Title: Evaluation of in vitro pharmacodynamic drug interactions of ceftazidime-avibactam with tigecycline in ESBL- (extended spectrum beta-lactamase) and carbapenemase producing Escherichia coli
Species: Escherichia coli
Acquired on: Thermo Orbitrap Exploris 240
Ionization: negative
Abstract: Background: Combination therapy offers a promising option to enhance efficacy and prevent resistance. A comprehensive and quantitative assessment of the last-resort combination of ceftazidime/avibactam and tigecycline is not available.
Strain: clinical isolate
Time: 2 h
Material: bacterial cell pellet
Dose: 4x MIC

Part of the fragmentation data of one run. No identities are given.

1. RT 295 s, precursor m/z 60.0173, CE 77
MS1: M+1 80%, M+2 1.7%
<pre>
(59.0140,1)
(60.0173,100)
</pre>

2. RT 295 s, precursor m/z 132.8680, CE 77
<pre>
(64.9136,1)
(82.1524,1)
(132.8681,100)
</pre>

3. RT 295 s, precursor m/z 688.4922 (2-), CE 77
<pre>
(253.2172,100)
(255.2329,40)
(281.2496,4)
</pre>

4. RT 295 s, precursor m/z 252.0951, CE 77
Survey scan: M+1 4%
<pre>
(72.0091,19)
(74.0678,7)
(153.0655,49)
(170.0920,100)
</pre>

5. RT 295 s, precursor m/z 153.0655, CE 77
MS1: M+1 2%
<pre>
(46.4126,39)
(48.1450,37)
(61.8305,34)
(64.8549,33)
(66.3053,40)
(73.6189,36)
(88.5724,31)
(93.6566,31)
(109.0762,100)
(153.0656,44)
</pre>

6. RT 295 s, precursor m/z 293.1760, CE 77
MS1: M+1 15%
<pre>
(71.0140,4)
(192.1160,7)
(220.1472,55)
(221.1550,100)
(221.1824,5)
(236.1055,59)
</pre>

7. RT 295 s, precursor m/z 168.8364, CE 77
<pre>
(45.0059,9)
(72.0094,42)
(96.0723,17)
(108.0725,13)
(152.0622,100)
(153.0183,9)
(159.8425,10)
(168.8365,47)
</pre>

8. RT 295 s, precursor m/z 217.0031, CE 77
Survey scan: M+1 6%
<pre>
(55.7973,5)
(59.0139,100)
(68.1792,5)
(69.7113,5)
(87.2213,7)
(174.9926,31)
(217.0031,8)
</pre>

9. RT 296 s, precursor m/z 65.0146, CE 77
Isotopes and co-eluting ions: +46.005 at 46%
<pre>
(65.0146,100)
</pre>

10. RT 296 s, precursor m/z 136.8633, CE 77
<pre>
(70.0553,4)
(106.9087,4)
(136.8631,100)
</pre>

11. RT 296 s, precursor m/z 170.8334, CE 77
<pre>
(72.0093,20)
(73.0128,41)
(153.0658,17)
(154.0688,83)
(170.8335,100)
</pre>

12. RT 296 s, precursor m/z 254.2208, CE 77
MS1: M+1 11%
<pre>
(61.9886,7)
(80.0627,6)
(95.1300,7)
(222.7429,7)
(254.2209,100)
</pre>

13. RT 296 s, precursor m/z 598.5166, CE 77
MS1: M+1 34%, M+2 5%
<pre>
(68.3516,87)
(197.8223,90)
(201.0055,85)
(210.5294,91)
(295.2472,100)
</pre>

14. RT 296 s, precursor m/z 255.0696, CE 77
<pre>
(61.9885,100)
(161.1747,9)
</pre>

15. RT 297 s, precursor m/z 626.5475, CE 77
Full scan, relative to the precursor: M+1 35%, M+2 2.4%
<pre>
(137.8370,80)
(257.0195,87)
(327.2758,99)
(439.3432,100)
</pre>

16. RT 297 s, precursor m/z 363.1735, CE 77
<pre>
(54.0290,6)
(72.0093,10)
(140.0856,5)
(153.0218,5)
(153.0652,41)
(170.0921,100)
(302.6825,4)
</pre>

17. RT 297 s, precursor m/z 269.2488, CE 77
<pre>
(62.7700,13)
(78.2912,14)
(153.8136,13)
(164.4971,13)
(166.3212,13)
(269.2495,100)
</pre>

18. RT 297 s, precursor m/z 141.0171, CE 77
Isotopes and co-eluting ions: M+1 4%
<pre>
(59.0139,100)
</pre>

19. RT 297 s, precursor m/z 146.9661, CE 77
<pre>
(45.9935,5)
(61.9885,100)
</pre>

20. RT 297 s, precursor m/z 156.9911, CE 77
<pre>
(59.0140,100)
(85.8290,10)
(120.3590,10)
</pre>

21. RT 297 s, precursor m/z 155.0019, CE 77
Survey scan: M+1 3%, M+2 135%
<pre>
(42.0368,95)
(56.9730,100)
(143.9764,86)
(152.8160,85)
</pre>

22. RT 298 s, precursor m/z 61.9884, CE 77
<pre>
(45.9935,7)
(61.9885,100)
</pre>

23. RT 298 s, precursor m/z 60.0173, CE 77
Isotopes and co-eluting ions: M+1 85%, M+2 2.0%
<pre>
(60.0173,100)
</pre>

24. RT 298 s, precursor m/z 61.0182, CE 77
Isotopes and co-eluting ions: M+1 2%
<pre>
(61.0182,100)
</pre>

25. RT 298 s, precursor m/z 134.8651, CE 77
<pre>
(99.9259,3)
(118.9356,1)
(134.8657,100)
</pre>

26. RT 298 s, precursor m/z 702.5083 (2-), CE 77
<pre>
(253.2181,4)
(255.2332,39)
(267.2329,100)
(281.2485,5)
</pre>

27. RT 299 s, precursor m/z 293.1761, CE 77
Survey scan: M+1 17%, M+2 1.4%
<pre>
(71.0143,4)
(96.9605,5)
(192.1167,6)
(220.1471,55)
(221.1547,100)
(236.1060,51)
</pre>

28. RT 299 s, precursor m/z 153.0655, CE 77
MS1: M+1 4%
<pre>
(43.0516,15)
(47.9556,14)
(109.0757,79)
(153.0656,100)
</pre>

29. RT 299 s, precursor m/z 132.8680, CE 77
<pre>
(46.1917,1)
(69.7506,1)
(132.8681,100)
</pre>

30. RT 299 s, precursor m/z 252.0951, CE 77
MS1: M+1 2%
<pre>
(72.0094,14)
(153.0655,49)
(170.0920,100)
(172.0502,6)
(228.8384,5)
</pre>

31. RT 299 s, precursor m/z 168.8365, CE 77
<pre>
(43.9123,7)
(72.0091,51)
(96.0596,5)
(108.0721,11)
(152.0621,100)
(168.8367,58)
</pre>

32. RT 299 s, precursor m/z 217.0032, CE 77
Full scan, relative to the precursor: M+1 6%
<pre>
(59.0139,100)
(74.0548,4)
(110.0929,4)
(174.9931,27)
(217.0039,8)
</pre>

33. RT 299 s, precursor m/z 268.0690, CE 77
<pre>
(72.0093,18)
(153.0656,64)
(170.0922,100)
(206.8305,17)
</pre>

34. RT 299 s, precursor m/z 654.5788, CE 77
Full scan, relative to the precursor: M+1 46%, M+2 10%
<pre>
(95.3002,57)
(170.0921,100)
(257.2979,60)
</pre>

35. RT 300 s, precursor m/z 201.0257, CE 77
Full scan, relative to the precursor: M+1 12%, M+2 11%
<pre>
(59.0139,100)
(157.0364,7)
(201.0260,6)
</pre>

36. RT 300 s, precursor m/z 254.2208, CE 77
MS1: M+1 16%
<pre>
(61.9885,8)
(65.0098,4)
(86.0061,3)
(254.2209,100)
</pre>

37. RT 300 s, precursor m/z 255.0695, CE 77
<pre>
(61.9884,100)
(183.1398,8)
(209.0123,5)
</pre>

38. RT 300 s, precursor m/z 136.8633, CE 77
<pre>
(93.9158,4)
(136.8630,100)
</pre>

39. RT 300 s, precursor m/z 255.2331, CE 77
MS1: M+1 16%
<pre>
(61.9884,7)
(255.2331,100)
</pre>

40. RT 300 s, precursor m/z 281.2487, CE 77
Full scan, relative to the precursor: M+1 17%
<pre>
(281.2488,100)
</pre>
